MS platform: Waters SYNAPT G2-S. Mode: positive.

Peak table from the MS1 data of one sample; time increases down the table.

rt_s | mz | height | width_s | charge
455 | 341.134 | 4.9e2 | 8 | -
455 | 240.170 | 4.5e2 | 10 | -
455 | 386.166 | 4.3e2 | 18 | -
455 | 159.077 | 4.2e2 | 11 | -
455 | 304.152 | 3.8e2 | 22 | -
455 | 836.231 | 3.7e2 | 9 | -
456 | 283.129 | 9.7e2 | 12 | -
456 | 211.058 | 9.3e2 | 5 | -
456 | 340.063 | 8.2e2 | 8 | -
456 | 234.098 | 6.2e2 | 9 | -
456 | 212.092 | 6.1e2 | 29 | -
456 | 362.174 | 5.8e2 | 5 | -
456 | 258.096 | 5.7e2 | 7 | -
456 | 269.112 | 5.1e2 | 8 | -
456 | 276.145 | 4.3e2 | 10 | -
456 | 219.048 | 4.0e2 | 10 | -
456 | 326.127 | 4.0e2 | 6 | -
457 | 383.204 | 7.4e2 | 9 | -
457 | 256.118 | 6.2e2 | 7 | -
457 | 368.154 | 5.4e2 | 8 | -
457 | 318.129 | 5.3e2 | 4 | -
457 | 257.112 | 5.1e2 | 5 | -
457 | 260.112 | 4.8e2 | 8 | -
458 | 138.973 | 5.4e2 | 8 | -
458 | 317.171 | 5.1e2 | 10 | -
458 | 320.145 | 4.5e2 | 6 | 1
458 | 222.097 | 4.0e2 | 9 | -
458 | 379.151 | 3.9e2 | 14 | -
458 | 341.168 | 3.8e2 | 9 | -
458 | 285.144 | 3.7e2 | 11 | -
459 | 275.160 | 1.6e3 | 7 | 1
459 | 215.139 | 1.2e3 | 6 | -
459 | 295.129 | 1.0e3 | 6 | 1
459 | 162.023 | 8.3e2 | 6 | -
459 | 264.119 | 5.0e2 | 11 | -
459 | 242.102 | 4.9e2 | 14 | -
459 | 275.124 | 4.5e2 | 11 | -
459 | 216.086 | 4.4e2 | 16 | -
459 | 204.098 | 3.7e2 | 6 | -
460 | 283.041 | 1.1e3 | 7 | -
460 | 687.200 | 7.1e2 | 32 | -
460 | 224.092 | 6.6e2 | 5 | -
460 | 279.093 | 6.3e2 | 39 | -
460 | 259.140 | 4.2e2 | 8 | -
460 | 340.155 | 4.1e2 | 6 | -
460 | 420.180 | 3.8e2 | 8 | -
460 | 238.108 | 3.7e2 | 13 | -
461 | 422.195 | 1.4e3 | 9 | 1
461 | 471.207 | 9.8e2 | 7 | 1
461 | 290.134 | 7.0e2 | 9 | -
461 | 451.251 | 4.9e2 | 8 | -
461 | 836.238 | 4.2e2 | 25 | -
462 | 101.060 | 1.3e3 | 5 | -
462 | 168.066 | 8.4e2 | 10 | -
462 | 336.165 | 4.7e2 | 14 | -
463 | 327.095 | 1.1e3 | 8 | -
463 | 260.150 | 9.0e2 | 10 | -
463 | 496.165 | 4.8e2 | 9 | -
463 | 284.053 | 4.6e2 | 7 | -
463 | 322.148 | 4.2e2 | 14 | -
464 | 218.113 | 1.8e3 | 5 | -
464 | 184.097 | 6.7e2 | 11 | -
464 | 380.154 | 5.5e2 | 10 | -
464 | 314.172 | 4.4e2 | 7 | -
464 | 227.090 | 4.4e2 | 10 | -
465 | 360.203 | 1.1e3 | 9 | -
465 | 362.217 | 8.7e2 | 7 | -
465 | 268.080 | 6.8e2 | 11 | -
465 | 262.103 | 5.9e2 | 11 | -
465 | 246.106 | 5.1e2 | 11 | -
465 | 312.123 | 4.9e2 | 8 | -
465 | 244.130 | 4.7e2 | 18 | -
466 | 311.122 | 1.3e3 | 9 | -
466 | 302.159 | 1.1e3 | 6 | -
466 | 301.141 | 6.2e2 | 6 | -
466 | 269.149 | 4.5e2 | 4 | -
466 | 315.154 | 4.3e2 | 8 | -
466 | 272.112 | 4.2e2 | 4 | -
467 | 310.166 | 9.6e2 | 5 | -
467 | 178.050 | 7.2e2 | 7 | -
467 | 224.102 | 6.5e2 | 7 | -
467 | 226.071 | 5.4e2 | 5 | -
467 | 232.165 | 3.7e2 | 7 | -
468 | 404.058 | 1.2e3 | 7 | -
468 | 176.091 | 1.2e3 | 8 | -
468 | 211.058 | 1.1e3 | 6 | -
468 | 420.032 | 9.1e2 | 10 | -
468 | 188.035 | 6.8e2 | 5 | -
468 | 160.039 | 6.7e2 | 7 | -
468 | 216.099 | 6.4e2 | 5 | -
468 | 333.162 | 3.8e2 | 12 | -
468 | 261.109 | 3.8e2 | 10 | -
468 | 288.166 | 3.7e2 | 6 | -
470 | 190.107 | 1.4e3 | 8 | -
470 | 305.076 | 1.0e3 | 8 | -
470 | 340.062 | 9.6e2 | 6 | -
470 | 425.239 | 8.9e2 | 7 | -
470 | 455.248 | 7.9e2 | 5 | -
470 | 259.092 | 7.1e2 | 10 | -
470 | 212.103 | 6.7e2 | 8 | -
470 | 431.250 | 6.3e2 | 10 | -
470 | 325.138 | 4.8e2 | 26 | -
470 | 158.082 | 4.6e2 | 8 | -
470 | 341.132 | 4.0e2 | 14 | -
471 | 306.154 | 8.0e2 | 7 | -
471 | 211.072 | 6.8e2 | 11 | -
471 | 265.085 | 5.5e2 | 9 | -
471 | 285.143 | 4.3e2 | 13 | -
471 | 344.163 | 3.9e2 | 21 | -
471 | 311.162 | 3.7e2 | 16 | -
472 | 356.181 | 1.2e3 | 9 | 1
472 | 270.099 | 7.2e2 | 8 | -
472 | 320.143 | 6.6e2 | 8 | -
472 | 231.068 | 6.0e2 | 5 | -
472 | 366.064 | 5.4e2 | 7 | -
472 | 449.116 | 4.6e2 | 4 | -
472 | 368.060 | 4.2e2 | 5 | -
473 | 283.041 | 1.6e3 | 8 | -
473 | 356.182 | 1.4e3 | 8 | 1
473 | 290.135 | 8.8e2 | 11 | -
473 | 116.070 | 8.6e2 | 39 | -
473 | 835.236 | 8.2e2 | 29 | -
473 | 300.155 | 7.4e2 | 19 | -
473 | 255.064 | 6.8e2 | 7 | -
473 | 255.105 | 6.8e2 | 58 | -
473 | 297.106 | 6.8e2 | 5 | -
473 | 162.022 | 6.6e2 | 9 | -
473 | 204.123 | 6.3e2 | 5 | -
473 | 308.121 | 4.3e2 | 20 | -
473 | 328.080 | 3.9e2 | 14 | -
473 | 357.071 | 3.7e2 | 14 | -
474 | 260.149 | 1.3e3 | 7 | -
474 | 304.139 | 1.3e3 | 4 | -
474 | 170.082 | 1.1e3 | 8 | -
474 | 515.539 | 6.7e2 | 8 | -
474 | 198.076 | 6.4e2 | 12 | -
474 | 451.252 | 6.4e2 | 5 | -
474 | 317.097 | 4.0e2 | 16 | -
474 | 180.066 | 3.9e2 | 6 | -
475 | 184.097 | 8.6e2 | 7 | -
475 | 361.088 | 5.6e2 | 12 | -
475 | 254.043 | 5.1e2 | 4 | -
475 | 216.088 | 4.7e2 | 5 | -
475 | 152.071 | 4.2e2 | 10 | -
475 | 231.086 | 3.8e2 | 6 | -
476 | 327.094 | 1.8e3 | 6 | -
476 | 271.129 | 1.2e3 | 5 | -
476 | 284.052 | 1.1e3 | 4 | -
476 | 213.075 | 8.8e2 | 8 | -
476 | 612.180 | 5.3e2 | 13 | -
476 | 152.107 | 4.6e2 | 12 | -
476 | 762.216 | 4.1e2 | 8 | -
476 | 453.235 | 3.8e2 | 5 | -
476 | 688.195 | 3.8e2 | 9 | -
477 | 328.139 | 1.8e3 | 14 | 1
477 | 230.102 | 1.7e3 | 15 | -
477 | 268.079 | 1.6e3 | 5 | 1
477 | 496.164 | 8.4e2 | 4 | -
477 | 467.248 | 5.9e2 | 7 | -
477 | 242.015 | 4.0e2 | 8 | -
478 | 288.144 | 1.6e3 | 18 | -
478 | 142.050 | 7.7e2 | 8 | -
478 | 226.068 | 6.5e2 | 17 | -
478 | 408.181 | 5.2e2 | 8 | -
478 | 346.185 | 5.0e2 | 5 | -
478 | 335.184 | 4.7e2 | 7 | -
478 | 250.118 | 3.9e2 | 16 | -
478 | 186.076 | 3.8e2 | 15 | -
479 | 360.128 | 1.3e3 | 8 | -
479 | 302.159 | 1.1e3 | 5 | -
479 | 160.039 | 9.3e2 | 4 | -
479 | 270.098 | 7.0e2 | 16 | -
479 | 247.129 | 5.9e2 | 8 | -
479 | 126.022 | 5.4e2 | 31 | -
479 | 149.059 | 4.1e2 | 5 | -
479 | 201.065 | 4.0e2 | 4 | -
480 | 404.057 | 1.5e3 | 4 | -
480 | 241.048 | 1.3e3 | 7 | -
480 | 420.031 | 1.2e3 | 5 | -
480 | 344.133 | 1.1e3 | 9 | -
480 | 317.170 | 1.1e3 | 6 | -
480 | 290.086 | 1.0e3 | 8 | -
480 | 178.050 | 9.4e2 | 5 | -
480 | 144.065 | 8.9e2 | 5 | -
480 | 310.164 | 7.5e2 | 7 | -
480 | 315.154 | 6.9e2 | 8 | -
480 | 384.149 | 6.0e2 | 4 | -
480 | 348.089 | 5.5e2 | 8 | -
480 | 455.248 | 5.1e2 | 4 | -
480 | 240.085 | 4.0e2 | 5 | -
480 | 177.123 | 3.9e2 | 33 | -
480 | 231.124 | 3.8e2 | 34 | -
481 | 266.033 | 1.6e3 | 6 | -
481 | 302.054 | 1.3e3 | 6 | -
481 | 305.076 | 1.1e3 | 4 | -
481 | 151.075 | 9.3e2 | 6 | -
481 | 425.237 | 9.1e2 | 5 | -
481 | 168.101 | 7.7e2 | 7 | -
481 | 265.085 | 5.4e2 | 8 | -
481 | 340.011 | 4.3e2 | 4 | -
481 | 364.063 | 4.0e2 | 6 | -
481 | 197.045 | 3.7e2 | 5 | -
482 | 760.218 | 1.9e3 | 57 | -
482 | 343.161 | 1.8e3 | 11 | -
482 | 287.142 | 1.6e3 | 29 | -
482 | 431.249 | 8.7e2 | 4 | -
482 | 311.158 | 5.1e2 | 8 | -
482 | 199.071 | 5.0e2 | 8 | -
482 | 230.248 | 4.0e2 | 34 | -
483 | 176.091 | 1.5e3 | 6 | -
483 | 511.249 | 9.0e2 | 23 | -
483 | 568.271 | 8.2e2 | 22 | 1
483 | 312.155 | 7.4e2 | 26 | -
483 | 231.067 | 7.2e2 | 5 | -
483 | 338.144 | 6.5e2 | 28 | -
483 | 381.116 | 4.8e2 | 10 | -
483 | 365.144 | 4.8e2 | 13 | -
483 | 140.070 | 4.7e2 | 10 | -
483 | 611.176 | 4.0e2 | 9 | -
484 | 157.061 | 1.7e3 | 9 | -
484 | 155.081 | 1.1e3 | 22 | -
484 | 217.071 | 6.3e2 | 6 | -
484 | 258.097 | 5.7e2 | 7 | -
484 | 232.129 | 4.4e2 | 6 | -
486 | 255.064 | 9.6e2 | 6 | -
486 | 315.083 | 8.5e2 | 24 | -
486 | 377.166 | 5.5e2 | 7 | -
486 | 447.092 | 4.1e2 | 6 | -
486 | 203.054 | 4.1e2 | 7 | -
486 | 134.027 | 4.0e2 | 11 | -
486 | 226.119 | 4.0e2 | 20 | -
487 | 255.084 | 1.6e3 | 7 | -
487 | 334.337 | 1.5e3 | 77 | -
487 | 179.070 | 1.2e3 | 7 | -
487 | 312.108 | 8.9e2 | 6 | -
487 | 199.059 | 8.1e2 | 8 | -
487 | 440.212 | 8.0e2 | 13 | 1
487 | 259.092 | 7.3e2 | 13 | -
487 | 487.159 | 4.6e2 | 16 | -
487 | 234.133 | 4.3e2 | 11 | -
487 | 155.070 | 3.7e2 | 11 | -
488 | 231.097 | 1.7e3 | 20 | -
488 | 288.144 | 1.2e3 | 6 | -
488 | 197.080 | 7.3e2 | 4 | -
488 | 277.103 | 4.0e2 | 19 | -
488 | 102.055 | 3.8e2 | 29 | -
488 | 168.065 | 3.7e2 | 25 | -
488 | 304.139 | 3.7e2 | 7 | -
488 | 129.054 | 3.7e2 | 7 | -
489 | 213.076 | 1.2e3 | 5 | -
489 | 270.101 | 1.1e3 | 12 | -
489 | 227.102 | 9.8e2 | 14 | -
489 | 467.249 | 9.7e2 | 6 | -
489 | 323.127 | 8.9e2 | 8 | -
489 | 142.050 | 8.6e2 | 6 | -
489 | 301.149 | 4.9e2 | 13 | -
490 | 408.178 | 1.2e3 | 8 | 1
490 | 196.060 | 1.2e3 | 20 | -
490 | 198.037 | 6.6e2 | 12 | -
490 | 124.039 | 3.7e2 | 8 | -
491 | 261.143 | 1.1e3 | 5 | 1
491 | 311.122 | 8.9e2 | 5 | -
491 | 381.058 | 7.3e2 | 5 | -
491 | 195.043 | 7.2e2 | 5 | -
491 | 376.196 | 7.1e2 | 6 | -
491 | 247.129 | 6.6e2 | 7 | -
491 | 148.060 | 5.9e2 | 8 | -
491 | 297.094 | 5.7e2 | 22 | -
491 | 237.134 | 5.3e2 | 5 | -
491 | 184.097 | 4.5e2 | 6 | -
491 | 318.162 | 4.4e2 | 8 | -
491 | 272.171 | 4.2e2 | 14 | -
491 | 573.193 | 4.1e2 | 20 | -
491 | 274.139 | 3.8e2 | 10 | -
492 | 384.150 | 1.8e3 | 6 | -
492 | 302.133 | 6.7e2 | 16 | -
492 | 130.086 | 6.7e2 | 22 | -
492 | 171.076 | 6.7e2 | 18 | -
492 | 267.108 | 6.5e2 | 5 | -
492 | 542.256 | 6.1e2 | 12 | -
492 | 343.063 | 5.5e2 | 6 | -
492 | 244.129 | 5.1e2 | 6 | -
492 | 365.100 | 4.8e2 | 8 | -
492 | 295.103 | 4.2e2 | 17 | -
493 | 223.119 | 1.8e3 | 8 | 1
493 | 317.171 | 1.3e3 | 5 | -
493 | 342.118 | 1.2e3 | 9 | -
493 | 347.155 | 8.3e2 | 5 | -
493 | 280.140 | 3.9e2 | 20 | -
494 | 410.166 | 1.3e3 | 10 | 1
494 | 192.102 | 1.3e3 | 9 | -
494 | 274.058 | 9.8e2 | 9 | -
494 | 292.102 | 8.0e2 | 6 | -
494 | 246.145 | 7.4e2 | 9 | -
494 | 352.185 | 5.5e2 | 9 | -
494 | 324.154 | 5.5e2 | 7 | -
494 | 385.148 | 5.5e2 | 14 | -
494 | 280.136 | 5.4e2 | 14 | -
494 | 241.119 | 5.3e2 | 5 | -
494 | 347.071 | 5.0e2 | 7 | -
494 | 503.076 | 4.8e2 | 8 | -
494 | 340.010 | 4.7e2 | 6 | -
494 | 375.098 | 4.2e2 | 10 | -
494 | 257.113 | 4.2e2 | 14 | -
494 | 329.061 | 4.2e2 | 9 | -
494 | 147.077 | 3.7e2 | 17 | -
495 | 178.071 | 1.9e3 | 7 | -
495 | 514.533 | 1.8e3 | 222 | -
495 | 284.331 | 1.3e3 | 58 | 1
495 | 299.110 | 1.2e3 | 17 | -
495 | 761.218 | 1.0e3 | 44 | -
495 | 160.060 | 1.0e3 | 8 | -
495 | 252.072 | 9.2e2 | 7 | -
495 | 271.059 | 9.1e2 | 8 | -
495 | 482.149 | 8.6e2 | 7 | -
495 | 258.097 | 8.5e2 | 5 | -
495 | 323.159 | 8.1e2 | 7 | -
495 | 339.155 | 7.3e2 | 8 | -
495 | 401.120 | 7.0e2 | 25 | -
495 | 611.182 | 6.7e2 | 73 | -
495 | 140.034 | 6.5e2 | 7 | -
495 | 343.172 | 5.6e2 | 5 | -
495 | 285.073 | 5.1e2 | 8 | -
495 | 177.068 | 5.1e2 | 6 | -
495 | 134.045 | 5.0e2 | 10 | -
495 | 430.169 | 4.6e2 | 10 | -
495 | 612.175 | 4.6e2 | 6 | -
495 | 411.223 | 4.4e2 | 6 | -
495 | 324.036 | 4.2e2 | 5 | -
495 | 325.138 | 4.1e2 | 9 | -
495 | 303.070 | 3.7e2 | 7 | -
495 | 195.076 | 3.7e2 | 28 | -
496 | 351.175 | 1.6e3 | 19 | -
496 | 333.166 | 1.5e3 | 21 | -
496 | 213.087 | 1.1e3 | 26 | -
496 | 240.086 | 7.0e2 | 9 | -
496 | 253.079 | 6.1e2 | 18 | -
496 | 387.222 | 6.0e2 | 7 | -
496 | 283.030 | 5.7e2 | 5 | -
496 | 402.234 | 5.3e2 | 5 | -
496 | 122.024 | 5.1e2 | 6 | -
496 | 255.082 | 4.7e2 | 7 | -
496 | 133.063 | 3.9e2 | 58 | -
497 | 179.071 | 1.4e3 | 4 | -
497 | 217.071 | 1.3e3 | 5 | -
497 | 129.066 | 7.6e2 | 6 | -
497 | 195.112 | 7.2e2 | 8 | -
497 | 272.113 | 6.8e2 | 5 | -
497 | 304.152 | 6.6e2 | 9 | -
497 | 275.135 | 6.6e2 | 5 | -
497 | 115.039 | 5.5e2 | 7 | -
497 | 295.128 | 5.1e2 | 20 | -
497 | 180.075 | 3.9e2 | 13 | -
497 | 173.092 | 3.8e2 | 8 | -
497 | 246.132 | 3.7e2 | 4 | -
498 | 199.060 | 1.5e3 | 5 | -
498 | 210.087 | 1.2e3 | 9 | -
498 | 156.077 | 1.0e3 | 10 | -
498 | 110.071 | 1.0e3 | 16 | -
498 | 362.368 | 9.3e2 | 77 | -
498 | 281.110 | 6.8e2 | 7 | -
498 | 388.221 | 6.7e2 | 7 | -
498 | 315.080 | 6.1e2 | 6 | -
498 | 203.054 | 6.1e2 | 4 | -
498 | 127.039 | 6.0e2 | 18 | -
498 | 367.171 | 5.7e2 | 15 | -
498 | 181.107 | 5.4e2 | 6 | -
498 | 320.170 | 5.2e2 | 9 | -
498 | 272.170 | 3.9e2 | 8 | -
499 | 458.471 | 1.8e3 | 93 | 1
499 | 277.093 | 1.8e3 | 8 | -
499 | 126.055 | 1.6e3 | 59 | -
499 | 366.176 | 1.6e3 | 9 | -
499 | 455.113 | 9.9e2 | 17 | -
499 | 328.187 | 7.3e2 | 4 | -
499 | 114.066 | 7.0e2 | 9 | -
499 | 309.144 | 5.8e2 | 8 | -
499 | 144.102 | 5.8e2 | 8 | -
499 | 475.105 | 5.1e2 | 7 | -
499 | 154.050 | 5.0e2 | 7 | -
499 | 144.065 | 4.6e2 | 9 | -
499 | 240.232 | 4.0e2 | 16 | -
499 | 163.075 | 3.9e2 | 9 | -
499 | 310.137 | 3.8e2 | 10 | -
500 | 311.122 | 1.5e3 | 7 | -
500 | 165.054 | 1.4e3 | 7 | -
500 | 439.141 | 1.2e3 | 9 | -
500 | 455.117 | 1.1e3 | 14 | -
500 | 323.126 | 1.0e3 | 6 | -
500 | 310.175 | 8.5e2 | 17 | -
500 | 258.107 | 4.6e2 | 6 | -
500 | 199.071 | 4.5e2 | 11 | -
502 | 183.065 | 1.5e3 | 7 | -
502 | 473.176 | 1.1e3 | 6 | -
502 | 381.078 | 5.9e2 | 19 | -
502 | 298.099 | 5.8e2 | 25 | -
502 | 397.053 | 5.4e2 | 7 | -
502 | 166.086 | 5.0e2 | 22 | -
502 | 244.164 | 3.9e2 | 8 | -
503 | 178.950 | 1.4e3 | 8 | -
